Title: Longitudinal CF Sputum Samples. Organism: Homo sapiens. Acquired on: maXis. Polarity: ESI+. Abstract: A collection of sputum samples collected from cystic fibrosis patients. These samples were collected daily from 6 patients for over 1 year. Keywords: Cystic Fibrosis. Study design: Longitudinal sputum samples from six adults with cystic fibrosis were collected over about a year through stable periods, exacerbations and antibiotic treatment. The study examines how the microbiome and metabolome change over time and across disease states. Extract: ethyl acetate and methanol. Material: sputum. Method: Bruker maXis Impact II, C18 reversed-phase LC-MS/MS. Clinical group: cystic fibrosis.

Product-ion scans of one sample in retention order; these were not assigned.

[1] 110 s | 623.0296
246.9164 0.48; 269.9386 0.42; 477.9898 0.43; 539.9971 1.00; 558.0139 0.85; 623.0306 0.94

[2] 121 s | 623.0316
475.9980 0.43; 477.9872 0.57; 540.0092 1.00; 541.0137 0.29; 558.0197 0.32; 623.0297 0.57

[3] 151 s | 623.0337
395.9602 0.44; 413.9751 0.61; 475.9919 0.48; 477.9969 0.50; 540.0067 1.00; 558.0189 0.79

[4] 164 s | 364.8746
70.0602 1.00; 84.0767 0.49; 85.0809 0.06; 101.1023 0.07; 110.0678 0.06; 110.0937 0.07; 129.0979 0.52; 130.0880 0.07; 141.0987 0.27; 147.1111 0.29
169.0935 0.08; 180.1119 0.07; 181.0945 0.06; 186.1214 0.08; 199.1065 0.60; 200.1377 0.12; 226.1534 0.17; 227.1008 0.31; 244.1656 0.55; 245.1672 0.09
315.2050 0.12; 341.1816 0.06

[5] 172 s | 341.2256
70.0579 0.05; 72.0723 0.05; 83.0570 0.06; 84.0772 0.13; 86.0931 0.06; 93.0382 0.05; 110.0674 1.00; 111.0685 0.05; 115.0852 0.07; 129.0995 0.09
175.1406 0.05; 185.1253 0.06; 224.1428 0.06; 237.1813 0.05; 276.1677 0.10; 280.1652 0.24; 281.1591 0.08

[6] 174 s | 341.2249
70.0586 0.05; 83.0557 0.05; 84.0772 0.12; 93.0410 0.05; 110.0667 1.00; 111.0700 0.09; 113.0689 0.04; 129.0976 0.07; 185.1269 0.07; 191.1161 0.07
274.2093 0.08; 276.1674 0.07; 280.1658 0.23; 315.2071 0.05

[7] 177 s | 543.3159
74.0550 0.14; 84.0749 0.16; 115.0806 0.07; 126.0878 0.10; 129.0983 0.34; 130.0836 0.19; 145.0932 0.08; 147.1099 0.44; 173.0882 0.16; 197.1289 0.16
225.1230 0.09; 230.1492 0.13; 231.1405 0.07; 248.1627 0.70; 249.1613 0.08; 296.1588 0.20; 319.2059 0.08; 369.2176 0.09; 379.2039 0.06; 388.2955 0.06
397.2121 0.11; 543.3138 1.00

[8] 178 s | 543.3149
74.0548 0.08; 84.0382 0.07; 84.0761 0.30; 86.0918 0.11; 129.0984 0.39; 130.0831 0.38; 145.0939 0.11; 147.1100 0.41; 155.0801 0.08; 173.0888 0.13
197.1268 0.38; 225.1211 0.07; 230.1488 0.17; 248.1600 0.60; 249.1693 0.08; 268.1664 0.08; 296.1599 0.24; 301.1883 0.09; 319.1987 0.18; 397.2058 0.13
525.3068 0.13; 543.3143 1.00

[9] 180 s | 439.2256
70.0598 0.45; 72.0758 0.44; 86.0925 0.11; 110.0671 1.00; 143.1131 0.32; 156.0755 0.12; 162.0992 0.15; 171.1088 0.10; 199.1084 0.14; 215.1367 0.57
216.1440 0.13; 221.0973 0.16; 227.1024 0.36; 235.1176 0.13; 239.1121 0.14; 249.0967 0.14; 267.1064 0.20; 354.1729 0.28; 356.1437 0.26; 378.1389 0.17
396.1542 0.14; 424.1447 0.19

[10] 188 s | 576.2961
70.0595 0.09; 84.0768 0.10; 86.0881 0.07; 110.0672 1.00; 129.0985 0.19; 130.0834 0.13; 136.0705 0.07; 147.1089 0.21; 201.1241 0.08; 213.0857 0.18
234.1451 0.19; 240.1326 0.08; 299.1441 0.09; 320.1725 0.38; 321.1763 0.28; 348.1650 0.53; 349.1711 0.11; 371.1535 0.16; 456.2480 0.16; 491.2845 0.07
560.2537 0.10; 576.2891 0.18

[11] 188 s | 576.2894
70.0604 0.08; 84.0767 0.12; 86.0911 0.17; 110.0671 1.00; 129.0989 0.13; 130.0832 0.20; 136.0721 0.05; 147.0745 0.08; 147.1094 0.10; 214.0887 0.04
216.1334 0.08; 234.1417 0.11; 314.1339 0.10; 320.1716 0.16; 321.1764 0.23; 348.1667 0.33; 353.1487 0.05; 371.1583 0.22; 471.2369 0.07; 491.2796 0.05
560.2480 0.04; 576.2852 0.12

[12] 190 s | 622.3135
70.0607 0.25; 84.0761 0.24; 129.1007 0.13; 203.1011 1.00; 204.1086 0.12; 230.1098 0.18; 231.0964 0.15; 540.0104 0.18; 558.0225 0.10

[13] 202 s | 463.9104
70.0592 0.75; 72.0753 0.18; 84.0395 0.15; 86.0905 0.19; 87.0521 0.15; 102.0507 0.14; 110.0674 1.00; 115.0848 0.12; 129.1019 0.13; 136.0751 0.24
197.1246 0.13; 201.1245 0.20; 203.1015 0.17; 215.1379 0.61; 221.1049 0.14; 227.1000 0.20; 235.1174 0.14; 253.1661 0.23; 267.1079 0.16; 364.1995 0.12
399.2341 0.14; 454.2404 0.36

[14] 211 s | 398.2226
69.0630 0.05; 86.0921 0.70; 110.0673 1.00; 111.0707 0.04; 138.0695 0.03; 167.0896 0.16; 178.0582 0.05; 178.1342 0.13; 195.0873 0.09; 199.1797 0.08
205.0817 0.04; 206.1266 0.03; 208.1212 0.04; 223.1545 0.11; 224.1139 0.17; 225.1207 0.03; 234.0974 0.10; 251.1479 0.06; 252.1078 0.33; 337.1971 0.22
365.1913 0.14; 366.1785 0.03

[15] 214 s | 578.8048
70.0601 0.12; 74.0550 0.16; 86.0915 0.17; 124.0834 0.67; 133.0569 0.48; 136.0728 1.00; 137.0755 0.11; 209.1026 0.23; 215.1399 0.12; 217.0820 0.16
232.1357 0.12; 234.1086 0.22; 235.1165 0.16; 246.1328 0.29; 275.1476 0.13; 281.1268 0.18; 317.1903 0.27; 317.6890 0.14; 331.1851 0.14; 338.1453 0.14
451.2346 0.25; 548.2826 0.37

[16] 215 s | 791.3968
86.0913 0.11; 157.0952 0.10; 167.0795 0.10; 169.0956 0.09; 173.0899 0.39; 185.0911 0.24; 185.1258 0.10; 189.0857 0.08; 233.0963 0.13; 251.1065 0.22
268.1278 0.21; 286.1396 0.10; 286.1775 0.39; 338.1400 0.20; 357.2159 0.16; 358.2176 0.08; 417.1812 0.17; 435.1897 1.00; 436.1966 0.34; 437.1930 0.17
506.2284 0.19; 791.3959 0.13

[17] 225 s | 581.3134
70.0593 0.46; 72.0752 0.14; 84.0388 0.12; 84.0763 0.22; 86.0915 1.00; 101.0661 0.16; 102.0505 0.20; 110.0677 0.43; 120.0785 0.29; 129.0986 0.53
130.0659 0.12; 136.0730 0.23; 157.1324 0.13; 159.0902 0.21; 173.1275 0.13; 175.1157 0.13; 197.1217 0.17; 201.1228 0.34; 215.1388 0.23; 240.1310 0.12
263.1396 0.14; 323.1490 0.14

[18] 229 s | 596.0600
70.0596 0.14; 84.0763 0.39; 86.0926 0.10; 129.0617 0.12; 129.0987 1.00; 130.0844 0.11; 136.0717 0.54; 147.1101 0.18; 155.0778 0.11; 171.0762 0.14
186.1225 0.20; 189.0865 0.10; 199.1065 0.09; 201.0844 0.10; 201.1198 0.12; 217.0799 0.13; 218.1483 0.12; 227.1021 0.12; 251.0965 0.10; 301.1511 0.11
418.2309 0.10; 464.2123 0.10

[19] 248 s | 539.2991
70.0590 0.17; 86.0919 0.51; 87.0512 0.10; 110.0666 1.00; 111.0726 0.08; 115.0838 0.12; 120.0771 0.41; 129.1010 0.09; 132.0983 0.11; 166.0622 0.07
169.1319 0.40; 197.1265 0.21; 216.0977 0.16; 217.0985 0.08; 227.0960 0.10; 244.0904 0.14; 253.1663 0.08; 267.1138 0.16; 298.1418 0.09; 465.2121 0.08
493.2024 0.08; 513.2809 0.14

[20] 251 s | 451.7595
70.0600 0.15; 86.0919 0.44; 113.0673 0.10; 120.0768 0.08; 128.1040 0.08; 157.0982 0.07; 173.1265 1.00; 174.1291 0.15; 185.1000 0.17; 187.1191 0.05
195.1116 0.15; 217.1341 0.06; 237.1333 0.37; 238.1376 0.05; 245.1321 0.05; 254.1602 0.45; 255.1637 0.08; 259.1568 0.13; 302.1726 0.11; 373.2333 0.14
384.2066 0.07; 401.2296 0.14

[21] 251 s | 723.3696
72.0732 0.11; 86.0921 0.46; 136.0717 0.17; 155.0785 0.15; 185.1633 1.00; 186.1670 0.17; 201.1218 0.14; 205.1003 0.10; 213.1593 0.32; 233.0947 0.10
242.1124 0.14; 243.1300 0.11; 281.1263 0.10; 285.1191 0.12; 303.1327 0.10; 368.1597 0.20; 386.1701 0.25; 404.1829 0.11; 459.2203 0.12; 499.1958 0.13
517.2089 0.17; 629.8372 0.22

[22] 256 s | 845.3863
120.0766 0.27; 136.0724 0.38; 166.0840 0.70; 201.0869 0.18; 217.0818 0.44; 226.1524 0.22; 235.1404 0.16; 237.1232 0.37; 245.0761 1.00; 265.1156 0.19
267.1335 0.73; 268.1367 0.16; 328.1144 0.89; 346.1251 0.93; 347.1255 0.22; 355.1967 0.21; 463.1839 0.18; 491.1751 0.46; 502.2518 0.16; 509.1899 0.24
687.3452 0.25; 816.3849 0.41

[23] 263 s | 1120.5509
251.1008 0.15; 270.1045 0.07; 380.1483 0.42; 381.1441 0.09; 398.1711 0.29; 399.1728 0.07; 493.2296 0.07; 497.2389 0.20; 498.2399 0.12; 610.3265 0.14
611.3177 0.08; 628.3345 1.00; 629.3356 0.22; 630.3262 0.10; 741.4171 0.11; 742.4189 0.08; 762.3282 0.07; 890.3867 0.10; 891.4009 0.08; 989.4543 0.17
990.4511 0.08; 1120.5436 0.16

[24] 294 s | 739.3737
70.0601 0.30; 72.0765 0.11; 84.0399 0.10; 115.0853 0.10; 136.0724 1.00; 137.0764 0.13; 195.1102 0.07; 198.1200 0.17; 199.0695 0.10; 201.1205 0.13
217.0816 0.37; 226.1156 0.21; 245.0782 0.16; 264.1265 0.08; 281.1485 0.35; 313.1479 0.15; 323.1708 0.10; 410.2038 0.16; 522.2826 0.07; 554.9672 0.09
653.8306 0.12; 654.3378 0.08

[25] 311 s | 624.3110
70.0595 0.07; 86.0936 0.07; 110.0644 0.09; 185.1568 0.06; 247.1095 0.10; 475.9916 0.07; 477.9945 0.09; 540.0101 0.21; 622.0298 1.00

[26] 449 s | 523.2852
86.0906 0.10; 104.1029 0.28; 124.9969 0.05; 181.0814 0.03; 184.0720 1.00; 185.0749 0.06; 337.2733 0.03; 502.3312 0.03; 520.3403 0.10; 521.3466 0.05

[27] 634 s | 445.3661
95.0457 0.05; 109.0993 0.08; 123.0367 0.16; 123.0793 0.05; 125.0549 0.05; 181.0787 0.05; 209.0801 0.07; 235.1348 0.06; 237.1460 0.06; 359.2553 0.05
443.3505 0.06; 445.3661 1.00

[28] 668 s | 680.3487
123.0386 0.07; 137.0527 0.03; 181.0825 0.03; 197.0781 0.03; 215.1421 0.03; 221.1124 0.02; 223.0502 0.09; 255.1192 0.02; 271.2069 0.06; 279.1134 0.07
311.1406 0.03; 335.1738 0.07; 397.0636 0.03; 453.1222 0.10; 509.1850 0.22; 510.1877 0.06; 565.2553 0.06; 566.2480 0.04; 621.3097 0.06; 643.2948 1.00
644.2951 0.19

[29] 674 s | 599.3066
109.0977 0.13; 121.0589 0.36; 123.0381 1.00; 137.0537 0.49; 179.0655 0.16; 181.0823 0.43; 193.0806 0.21; 195.0964 0.24; 197.0770 0.31; 209.0775 0.35
221.1139 0.16; 223.0919 0.21; 237.1100 0.27; 239.0877 0.14; 253.1400 0.20; 255.1194 0.36; 267.1224 0.15; 279.1198 0.17; 309.1353 0.13; 309.1694 0.16
313.1611 0.20; 323.1472 0.16

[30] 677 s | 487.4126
112.1181 0.03; 123.0414 0.06; 193.0851 0.03; 196.0660 0.03; 207.0998 0.03; 209.0779 0.05; 223.0896 0.05; 235.1302 0.03; 257.1252 0.03; 485.3302 0.05
485.3982 0.13; 487.4128 1.00

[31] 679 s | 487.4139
97.0607 0.03; 121.0576 0.03; 123.0377 0.12; 137.0528 0.08; 181.0781 0.08; 195.0977 0.03; 209.0767 0.08; 239.1285 0.04; 240.1223 0.03; 251.0880 0.03
485.2537 0.04; 485.3976 0.14; 487.4138 1.00

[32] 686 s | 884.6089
123.0400 0.11; 137.0545 0.04; 139.0374 0.03; 179.0669 0.04; 179.1066 0.04; 183.0632 0.03; 184.0735 0.06; 193.0805 0.03; 197.0770 0.06; 211.0913 0.03
223.0940 0.03; 237.1133 0.04; 255.1179 0.03; 309.1671 0.03; 323.1472 0.03; 353.1625 0.03; 377.2767 0.03; 381.1838 0.04; 481.2480 0.03; 520.4094 0.03
559.4435 0.03; 884.6082 1.00

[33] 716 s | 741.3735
123.0372 0.15; 137.0544 0.19; 165.0883 0.07; 181.0828 0.14; 184.0721 1.00; 195.0981 0.13; 197.0777 0.15; 207.0972 0.08; 209.0745 0.12; 251.1246 0.15
255.1182 0.16; 269.1045 0.08; 295.1549 0.08; 308.2996 0.06; 309.1379 0.08; 341.1613 0.07; 369.1901 0.07; 385.1922 0.13; 601.5220 0.08; 603.5419 0.19
604.5459 0.07; 605.5521 0.10

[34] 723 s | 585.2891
121.0609 0.47; 123.0373 1.00; 137.0542 0.56; 165.0451 0.34; 179.0658 0.36; 181.0827 0.62; 183.0607 0.40; 193.0821 0.49; 195.1016 0.36; 209.0787 0.66
221.1196 0.44; 223.0961 0.55; 253.1091 0.59; 255.1183 0.42; 279.1195 0.43; 295.1504 0.36; 311.1457 0.39; 313.1644 0.37; 323.1522 0.40; 327.1435 0.38
329.1599 0.73; 341.1543 0.44

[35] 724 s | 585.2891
121.0606 0.29; 123.0383 0.71; 123.0769 0.32; 123.1129 0.27; 137.0537 0.61; 163.0732 0.28; 181.0829 0.82; 183.0608 0.26; 193.0797 0.43; 195.0967 0.29
197.0773 0.75; 209.0785 1.00; 211.0977 0.32; 237.1068 0.31; 253.1024 0.40; 255.1176 0.36; 283.1148 0.35; 309.1662 0.27; 325.1601 0.35; 329.1572 0.95
341.1523 0.34; 583.4665 0.29

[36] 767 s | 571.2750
121.0606 0.28; 123.0377 1.00; 137.0540 0.97; 181.0506 0.33; 181.0848 0.82; 193.0824 0.47; 195.0978 0.55; 196.0693 0.26; 197.0793 0.37; 209.0775 0.51
211.0957 0.28; 223.0939 0.45; 237.1061 0.29; 253.1060 0.29; 255.1200 0.45; 267.1183 0.54; 283.1114 0.36; 297.1408 0.25; 313.1584 0.29; 325.1655 0.62
329.1585 0.61; 569.4935 0.38

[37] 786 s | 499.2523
121.0594 0.38; 123.0388 1.00; 137.0544 0.19; 165.0513 0.13; 179.1035 0.16; 181.0828 0.47; 183.0611 0.15; 193.0850 0.14; 195.1033 0.16; 197.0758 0.22
209.0773 0.22; 221.1135 0.11; 235.1307 0.12; 237.1073 0.23; 251.1255 0.25; 253.1077 0.14; 253.1400 0.22; 255.1194 0.17; 267.1201 0.13; 293.1350 0.10
295.1549 0.12; 307.1506 0.11

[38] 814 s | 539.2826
123.0389 0.06; 137.0526 0.02; 163.0700 0.03; 181.0796 0.04; 193.0804 0.03; 195.0973 0.03; 207.0952 0.03; 209.0789 0.04; 223.0928 0.02; 237.1103 0.05
251.1246 0.05; 279.1516 0.04; 281.0974 0.02; 281.2955 0.13; 282.2791 1.00; 283.2817 0.20; 284.2831 0.03; 291.1554 0.03; 295.1488 0.05; 299.3075 0.21
300.3073 0.05; 537.3020 0.02

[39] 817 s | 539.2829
121.0575 0.09; 123.0392 0.25; 137.0535 0.14; 181.0814 0.11; 193.0831 0.15; 195.0977 0.07; 209.0756 0.10; 221.1146 0.09; 235.1282 0.08; 237.1105 0.10
253.1055 0.06; 267.1214 0.07; 279.1195 0.08; 281.2949 0.18; 282.2801 1.00; 283.2828 0.22; 295.1133 0.08; 295.1512 0.10; 299.3055 0.13; 307.1482 0.06
323.1497 0.06; 337.1594 0.07

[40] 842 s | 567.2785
121.0585 0.26; 123.0380 1.00; 137.0543 0.31; 165.0520 0.22; 179.0687 0.14; 181.0810 0.38; 183.0606 0.19; 193.0807 0.31; 195.0974 0.16; 209.0786 0.29
221.1152 0.18; 223.0929 0.20; 237.1088 0.19; 251.1241 0.21; 265.1068 0.17; 267.1231 0.18; 279.1200 0.19; 279.1568 0.14; 295.1162 0.15; 295.1516 0.16
311.1488 0.16; 323.1450 0.22
